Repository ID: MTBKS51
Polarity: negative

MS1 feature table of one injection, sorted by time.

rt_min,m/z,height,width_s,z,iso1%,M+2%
1.23,103.919,1.2e1,4,-,-,-
1.23,151.903,9.1e0,7,-,-,-
1.23,143.864,3.0e0,6,-,-,-
1.26,122.889,4.8e0,4,-,-,-
1.27,142.999,1.3e1,8,-,-,-
1.27,145.012,9.1e0,6,-,-,-
1.27,115.005,8.1e0,5,-,-,-
1.27,128.034,8.1e0,8,-,-,-
1.28,781.222,4.4e1,3,-,-,-
1.28,603.011,1.0e1,6,-,-,-
1.29,358.028,3.0e1,4,-,-,-
1.29,163.060,2.2e1,2,-,-,-
1.29,426.017,1.4e1,3,-,-,-
1.29,715.920,4.1e0,4,-,-,-
1.30,116.929,2.5e1,13,-,-,-
1.30,183.013,1.5e1,5,-,-,-
1.30,159.896,8.1e0,5,-,-,-
1.31,643.168,4.8e1,5,-,-,-
1.31,115.922,7.1e0,5,-,-,-
1.33,103.919,1.6e1,7,-,-,-
1.33,267.909,8.1e0,6,-,-,-
1.33,172.957,8.1e0,4,-,-,-
1.33,168.893,7.6e0,6,-,-,-
1.33,101.022,5.1e0,3,-,-,-
1.34,438.029,2.2e1,3,-,-,-
1.34,102.953,1.0e1,4,-,-,-
1.34,143.004,7.4e0,3,-,-,-
1.34,287.970,6.1e0,5,-,-,-
1.35,388.036,3.9e1,7,-,-,-
1.36,723.209,1.4e1,4,-,-,-
1.39,232.957,1.0e1,3,-,-,-
1.39,146.042,8.1e0,4,-,-,-
1.39,145.005,7.8e0,5,-,-,-
1.40,114.999,1.1e1,3,-,-,-
1.40,152.894,1.0e1,5,-,-,-
1.41,356.991,2.5e1,5,-,-,-
1.41,456.957,2.4e1,4,-,-,-
1.41,345.034,2.4e1,4,-,-,-
1.41,709.047,1.2e1,6,-,-,-
1.41,718.974,1.0e1,4,-,-,-
1.41,145.012,8.1e0,6,-,-,-
1.41,399.950,7.1e0,3,-,-,-
1.42,362.000,4.3e1,4,-,-,-
1.42,242.076,9.2e0,3,-,-,-
1.43,232.952,2.0e1,4,-,-,-
1.43,376.023,1.5e1,5,-,-,-
1.43,499.126,1.3e1,4,-,-,-
1.43,609.047,9.1e0,3,-,-,-
1.43,127.056,6.1e0,4,-,-,-
1.44,230.954,3.3e1,5,-,-,-
1.44,166.095,1.2e1,4,-,-,-
1.44,419.913,4.1e0,4,-,-,-
1.45,338.065,5.4e1,5,-,-,-
1.45,330.035,4.4e1,6,-,-,-
1.45,422.021,2.6e1,4,-,-,-
1.45,346.027,2.4e1,4,-,-,-
1.45,802.003,2.1e1,6,-,-,-
1.45,670.063,1.5e1,4,-,-,-
1.45,181.063,1.0e1,3,-,-,-
1.45,144.045,9.1e0,4,-,-,-
1.45,328.053,4.1e1,6,-,-,-
1.45,309.079,1.8e1,3,-,-,-
1.45,153.074,1.1e1,4,-,-,-
1.46,664.067,2.2e1,6,-,-,-
1.46,913.266,2.0e1,5,-,-,-
1.46,135.056,2.0e1,8,-,-,-
1.46,153.067,1.3e1,4,-,-,-
1.46,819.962,9.4e0,4,-,-,-
1.46,184.107,9.1e0,3,-,-,-
1.47,970.184,2.0e1,4,-,-,-
1.47,1065.024,7.0e0,4,-,-,-
1.48,764.045,3.1e1,6,-,-,-
1.48,706.040,2.3e1,5,-,-,-
1.48,145.057,1.2e1,5,-,-,-
1.49,1030.108,1.1e1,4,-,-,-
1.50,839.127,3.2e1,4,-,-,-
1.50,495.918,1.9e1,4,-,-,-
1.50,1082.037,1.2e1,4,-,-,-
1.51,1423.133,4.6e1,3,1,40,-
1.51,541.051,3.8e1,5,-,-,-
1.51,356.013,1.1e1,3,-,-,-
1.51,1080.046,2.3e1,3,-,-,-
1.51,1054.146,1.6e1,2,-,-,-
1.52,1077.048,5.2e1,4,-,-,-
1.52,184.866,1.0e1,4,-,-,-
1.53,428.944,5.3e1,5,-,-,-
1.53,1381.193,3.8e1,3,-,-,-
1.53,410.942,1.8e1,5,-,-,-
1.53,746.042,6.6e0,4,-,-,-
1.54,1153.997,2.9e1,5,-,-,-
1.54,1438.108,2.5e1,4,-,-,-
1.54,179.884,2.2e1,6,-,-,-
1.54,226.884,1.7e1,7,-,-,-
1.54,1489.020,1.7e1,4,-,-,-
1.54,988.199,1.4e1,4,-,-,-
1.54,1409.124,9.1e0,2,-,-,-
1.55,1151.993,4.4e1,10,-,-,-
1.55,168.892,2.8e1,9,-,-,-
1.55,835.952,1.9e1,4,-,-,-
1.55,780.967,1.7e1,4,-,-,-
1.55,363.031,1.6e1,4,-,-,-
1.56,836.983,2.6e1,6,-,-,-
1.56,276.990,2.4e1,6,-,-,-
1.56,779.978,1.4e1,4,-,-,-
1.56,661.064,4.8e1,5,-,-,-
1.56,485.899,1.1e1,3,-,-,-
1.57,606.875,4.0e1,10,-,-,-
1.57,1101.075,3.0e1,5,-,-,-
1.57,260.016,2.8e1,4,-,-,-
1.58,428.950,4.6e1,2,-,-,-
1.58,261.012,3.3e1,4,-,-,-
1.58,359.777,3.0e1,4,-,-,-
1.58,872.940,2.6e1,5,-,-,-
1.58,117.018,1.6e1,4,-,-,-
1.58,876.941,1.6e1,5,-,-,-
1.58,1181.919,1.4e1,10,-,-,-
1.58,1533.027,1.4e1,9,-,-,-
1.59,834.962,5.0e1,5,-,-,-
1.59,1076.078,2.9e1,3,-,-,-
1.59,1141.000,2.7e1,4,-,-,-
1.59,780.975,2.0e1,7,-,-,-
1.59,118.013,1.5e1,8,-,-,-
1.60,720.055,4.6e1,10,-,-,-
1.60,1142.020,3.9e1,7,-,-,-
1.60,852.939,3.8e1,6,-,-,-
1.60,765.992,3.4e1,5,-,-,-
1.60,475.941,3.3e1,5,-,-,-
1.60,1166.965,2.8e1,7,-,-,-
1.60,360.146,2.2e1,4,-,-,-
1.60,1210.965,1.8e1,4,-,-,-
1.60,359.394,1.5e1,4,-,-,-
1.60,119.030,1.0e1,5,-,-,-
1.60,809.945,9.1e0,4,-,-,-
1.61,688.014,2.5e1,6,-,-,-
1.61,359.615,2.5e1,6,-,-,-
1.61,389.043,2.1e1,5,-,-,-
1.62,1101.056,4.4e1,7,-,-,-
1.62,765.968,4.2e1,8,-,-,-
1.62,760.010,3.0e1,8,-,-,-
1.62,1173.053,2.0e1,3,-,-,-
1.62,243.006,1.9e1,6,-,-,-
1.62,529.956,1.6e1,3,-,-,-
1.62,835.971,1.6e1,2,-,-,-
1.62,345.911,5.3e1,8,-,-,-
1.62,520.080,5.0e1,7,-,-,-
1.62,359.225,4.4e1,9,-,-,-
1.62,517.940,4.2e1,8,-,-,-
1.62,1076.109,3.6e1,5,-,-,-
1.62,1490.049,2.8e1,5,-,-,-
1.62,610.943,1.1e1,5,-,-,-
1.62,555.896,9.1e0,5,-,-,-
1.63,871.929,2.1e1,3,-,-,-
1.63,128.931,2.1e1,5,-,-,-
1.63,866.945,1.6e1,3,-,-,-
1.63,229.019,1.1e1,4,-,-,-
1.63,477.928,1.1e1,4,-,-,-
1.64,359.772,3.6e1,9,-,-,-
1.64,145.049,3.5e1,11,-,-,-
1.64,275.995,2.6e1,3,-,-,-
1.64,101.025,2.3e1,11,-,-,-
1.64,876.925,1.8e1,5,-,-,-
1.64,1509.999,1.1e1,2,-,-,-
1.65,1127.032,3.7e1,4,-,-,-
1.65,836.971,3.5e1,4,-,-,-
1.65,1227.004,2.7e1,3,-,-,-
1.65,639.104,2.7e1,9,-,-,-
1.65,1143.008,2.4e1,3,-,-,-
1.65,1209.977,2.3e1,8,-,-,-
1.65,128.036,1.6e1,3,-,-,-
1.65,519.932,1.1e1,4,-,-,-
1.66,870.949,5.2e1,12,-,-,-
1.66,1102.039,4.6e1,11,1,46,-
1.66,852.929,3.8e1,4,-,-,-
1.66,1488.044,3.3e1,7,-,-,-
1.66,835.984,2.2e1,4,-,-,-
1.66,509.917,1.9e1,4,-,-,-
1.66,521.081,1.9e1,6,-,-,-
1.66,1211.952,1.9e1,2,-,-,-
1.66,359.386,1.8e1,7,-,-,-
1.66,1461.116,1.4e1,5,-,-,-
1.67,765.980,3.5e1,5,-,-,-
1.67,768.991,3.0e1,3,-,-,-
1.67,1525.998,2.6e1,10,1,127,-
1.67,134.974,2.0e1,9,-,-,-
1.67,921.835,9.1e0,3,-,-,-
1.67,869.934,5.2e1,3,-,-,-
1.67,1141.007,3.3e1,4,-,-,-
1.67,1489.066,3.1e1,4,-,-,-
1.67,762.119,2.8e1,5,-,-,-
1.67,744.020,2.1e1,5,-,-,-
1.67,1227.989,1.7e1,3,-,-,-
1.68,661.055,3.9e1,5,-,-,-
1.68,872.931,2.0e1,4,-,-,-
1.68,1495.038,6.3e0,4,-,-,-
1.69,330.982,2.0e1,7,-,-,-
1.69,809.959,6.1e0,4,-,-,-
1.70,527.958,4.8e1,6,-,-,-
1.70,774.980,4.6e1,5,-,-,-
1.70,390.039,2.0e1,6,-,-,-
1.70,430.944,1.3e1,5,-,-,-
